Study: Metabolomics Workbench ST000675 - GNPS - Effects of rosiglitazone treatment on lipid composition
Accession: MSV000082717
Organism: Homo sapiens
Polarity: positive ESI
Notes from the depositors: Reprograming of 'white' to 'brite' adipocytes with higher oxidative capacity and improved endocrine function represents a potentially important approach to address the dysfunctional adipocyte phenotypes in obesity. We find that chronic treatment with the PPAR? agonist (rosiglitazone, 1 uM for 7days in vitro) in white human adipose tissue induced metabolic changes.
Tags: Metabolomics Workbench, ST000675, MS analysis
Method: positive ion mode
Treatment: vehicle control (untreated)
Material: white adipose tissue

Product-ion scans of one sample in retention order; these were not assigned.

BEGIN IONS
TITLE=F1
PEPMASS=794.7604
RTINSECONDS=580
777.6844 12
605.5426 8
604.5389 5
577.5090 81
576.5056 52
575.5036 13
551.4936 31
550.4905 28
549.4792 64
548.4757 46
547.4698 13
523.4625 100
522.4593 93
521.4519 57
520.4429 26
519.4380 8
497.4482 11
496.4438 13
495.4316 70
494.4285 72
493.4249 28
END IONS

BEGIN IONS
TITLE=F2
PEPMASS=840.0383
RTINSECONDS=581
823.6694 9
822.7386 29
822.7045 27
822.6395 8
821.7390 6
771.6395 8
608.5587 23
607.5632 15
599.5292 7
594.5146 12
580.5259 76
579.5248 100
578.5244 63
575.4866 7
566.4794 43
565.4805 24
552.5004 19
551.4977 18
550.4893 11
542.5273 8
525.4766 12
524.4759 30
523.4697 30
495.4391 6
117.1473 14
116.1439 53
89.1165 24
88.1134 87
END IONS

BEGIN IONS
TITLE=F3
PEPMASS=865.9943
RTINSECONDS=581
848.7465 100
830.7249 8
812.7394 6
620.5357 20
619.5270 9
606.5392 15
605.5573 17
604.5266 7
594.5216 7
592.5016 86
591.4957 36
590.4823 5
578.5173 28
577.5118 19
576.5018 11
575.4982 7
574.4962 12
566.4863 17
565.4819 10
564.4783 9
552.5099 26
551.5031 21
550.4879 23
549.4918 14
547.4798 6
117.1473 9
116.1434 71
88.1137 19
END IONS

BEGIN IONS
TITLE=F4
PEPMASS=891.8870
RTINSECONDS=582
874.7570 100
873.7592 4
856.7429 20
826.7067 3
620.5389 5
619.5248 3
618.5169 92
617.5087 42
604.5424 5
600.5048 6
599.5067 4
594.5230 7
593.5149 3
592.4968 43
591.4949 23
590.4852 7
580.5319 2
579.5253 3
578.5185 59
577.5138 28
576.5046 22
575.4973 12
574.4849 7
547.4683 3
339.2905 3
338.2807 2
117.1459 4
116.1431 23
END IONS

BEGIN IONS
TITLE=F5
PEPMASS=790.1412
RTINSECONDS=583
772.7798 43
772.7525 100
575.4993 37
549.5000 48
547.4716 54
517.4233 70
493.4241 57
492.5238 46
492.4793 11
491.4102 57
490.5158 23
490.4896 46
END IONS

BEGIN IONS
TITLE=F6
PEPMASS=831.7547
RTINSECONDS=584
814.6987 63
813.7929 9
796.6902 11
602.5240 15
600.5064 40
599.5048 18
588.5059 20
587.5070 7
586.4902 17
585.4898 9
576.5011 6
574.4904 25
573.4859 12
572.4775 32
571.4734 13
562.4895 11
560.4756 38
559.4750 23
558.4621 8
548.4762 10
546.4606 26
545.4601 13
536.4747 52
535.4717 28
534.4601 100
533.4543 59
532.4460 21
531.4432 12
END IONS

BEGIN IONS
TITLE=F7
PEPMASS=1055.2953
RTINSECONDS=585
1055.2965 100
1038.2947 4
504.0974 7
503.1105 5
503.0966 1
430.0822 1
429.0911 12
356.0761 5
355.0686 13
342.0276 1
341.0165 2
282.0519 5
281.0446 8
222.0893 1
221.0866 4
208.0372 1
207.0303 1
END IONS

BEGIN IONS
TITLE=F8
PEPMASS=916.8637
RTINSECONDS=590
899.7650 71
881.7582 15
619.5311 12
617.5120 100
617.4028 4
616.4976 3
615.4957 10
605.5428 62
604.5369 49
603.5336 68
602.5189 6
601.5185 18
599.5040 9
578.5289 2
575.5068 3
549.4857 3
339.2917 3
116.1439 70
89.1164 8
88.1136 41
END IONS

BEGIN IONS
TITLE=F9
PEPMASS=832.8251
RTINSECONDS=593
815.7112 17
797.7021 3
615.5333 3
601.5190 19
589.5187 11
587.5026 27
575.5037 13
573.4880 62
561.4879 70
559.4721 18
549.4875 5
547.4724 38
545.4561 6
537.4863 6
535.4724 100
533.4565 34
519.4409 3
263.2365 3
END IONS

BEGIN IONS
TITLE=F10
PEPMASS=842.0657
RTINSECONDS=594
824.7833 40
601.5185 30
585.4510 5
575.5031 43
573.4867 43
561.4849 43
559.4691 24
554.5026 9
552.5319 14
544.5459 100
543.5020 5
542.5236 23
535.4634 46
495.4237 4
250.2595 13
250.2462 3
89.1238 4
89.1124 19
88.1211 11
88.1127 38
END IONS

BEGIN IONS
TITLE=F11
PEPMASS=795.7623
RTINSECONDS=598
778.7009 4
578.5236 60
577.5204 19
552.5083 8
551.5042 4
550.4922 76
549.4894 30
524.4766 39
523.4739 20
522.4610 100
521.4575 53
496.4458 58
495.4427 36
END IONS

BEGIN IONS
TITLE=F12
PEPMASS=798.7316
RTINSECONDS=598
798.7347 100
795.7407 3
581.5325 6
580.5482 6
580.5252 6
579.5371 4
578.5291 9
553.5061 6
553.4772 4
552.4991 12
551.4910 8
550.4967 10
549.4971 4
549.4760 3
527.4880 6
526.4863 13
525.4720 12
524.4792 14
524.4586 11
523.4608 16
522.4713 10
522.4548 5
521.4618 6
499.4459 7
498.4522 8
497.4524 8
497.4395 4
496.4447 10
END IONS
